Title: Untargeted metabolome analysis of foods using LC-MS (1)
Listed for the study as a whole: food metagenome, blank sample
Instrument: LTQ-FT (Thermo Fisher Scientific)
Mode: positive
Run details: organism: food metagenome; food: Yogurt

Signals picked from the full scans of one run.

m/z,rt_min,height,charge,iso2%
1012.694,45.67,8.0e4,-,-
987.947,45.67,7.6e4,-,-
1012.264,45.67,6.8e4,-,-
1190.968,45.67,6.7e4,-,-
1323.136,45.67,6.7e4,-,-
986.705,45.67,6.5e4,-,-
1030.843,45.69,3.1e5,-,-
1059.433,45.69,2.8e5,-,-
1048.931,45.69,2.6e5,-,-
1030.700,45.69,2.3e5,-,-
1031.130,45.69,2.1e5,-,-
1235.006,45.69,2.1e5,3,-
749.892,45.69,1.7e5,2,-
1059.577,45.69,1.7e5,-,-
1030.556,45.69,1.6e5,1,-
1074.720,45.69,1.6e5,-,-
1157.246,45.69,1.6e5,2,-
690.493,45.69,1.6e5,-,-
613.776,45.69,1.5e5,-,-
1201.983,45.69,1.5e5,3,-
1031.275,45.69,1.5e5,-,-
932.272,45.69,1.4e5,-,-
926.879,45.69,1.4e5,-,-
1165.619,45.69,1.4e5,-,-
986.904,45.69,1.2e5,-,-
1102.688,45.69,1.2e5,-,-
1198.901,45.69,1.2e5,-,-
1198.348,45.69,1.1e5,-,-
1199.208,45.69,1.1e5,-,-
1157.997,45.69,1.1e5,-,-
1020.044,45.69,1.1e5,-,-
1180.641,45.69,1.1e5,3,-
1165.763,45.69,1.1e5,-,-
926.498,45.69,1.0e5,2,-
1035.394,45.69,1.0e5,-,-
926.297,45.69,1.0e5,3,-
932.828,45.69,1.0e5,-,-
908.146,45.69,1.0e5,3,-
1157.118,45.69,1.0e5,2,-
1322.854,45.69,9.6e4,-,-
1165.907,45.69,9.6e4,-,-
1199.069,45.69,9.0e4,-,-
1076.018,45.69,8.7e4,-,-
394.572,45.69,8.6e4,-,-
822.967,45.69,8.4e4,-,-
920.347,45.69,8.2e4,-,-
1055.739,45.69,8.2e4,2,-
1118.597,45.69,8.0e4,-,-
1218.150,45.69,7.6e4,-,-
906.813,45.69,7.4e4,-,-
1198.494,45.72,2.9e5,-,-
1157.492,45.72,2.8e5,-,-
1198.635,45.72,2.1e5,-,-
1157.369,45.72,2.0e5,2,-
1020.293,45.72,1.9e5,-,-
1029.110,45.72,1.6e5,-,-
1028.885,45.72,1.6e5,-,-
1198.924,45.72,1.4e5,-,-
1076.130,45.72,1.3e5,3,-
908.315,45.72,9.5e4,-,-
1210.645,45.72,9.3e4,-,-
932.716,45.72,9.2e4,-,-
1210.400,45.72,8.6e4,-,-
902.112,45.72,8.3e4,-,-
1012.404,45.72,7.8e4,-,-
822.464,45.72,7.8e4,3,-
1007.539,45.72,6.9e4,-,-
839.044,45.72,6.4e4,-,-
1322.994,45.72,6.4e4,-,-
944.542,45.75,2.3e5,-,-
1054.910,45.75,2.3e5,1,-
932.384,45.75,2.2e5,-,-
1076.243,45.75,1.7e5,-,-
1283.473,45.75,1.6e5,2,-
1055.576,45.75,1.3e5,-,-
1179.422,45.75,1.3e5,2,-
926.197,45.75,1.1e5,-,-
950.510,45.75,1.1e5,-,-
1180.808,45.75,9.9e4,3,-
920.181,45.75,9.4e4,3,-
932.162,45.75,9.2e4,-,-
906.705,45.75,8.5e4,3,-
1383.314,45.75,8.3e4,-,-
968.721,45.75,8.2e4,-,-
1383.457,45.75,7.4e4,-,-
1050.802,45.75,7.3e4,-,-
1075.216,45.75,6.4e4,-,-
1055.244,45.78,2.0e5,-,-
1048.679,45.78,1.7e5,2,-
1210.525,45.78,1.5e5,2,-
943.539,45.78,1.4e5,-,-
1179.671,45.78,1.4e5,2,-
789.119,45.78,1.1e5,-,-
968.620,45.78,1.0e5,-,-
1235.651,45.78,9.9e4,-,-
1020.546,45.78,8.9e4,-,-
1094.590,45.78,8.4e4,-,-
1225.209,45.78,8.2e4,-,-
856.153,45.78,8.1e4,-,-
1002.354,45.78,8.0e4,-,-
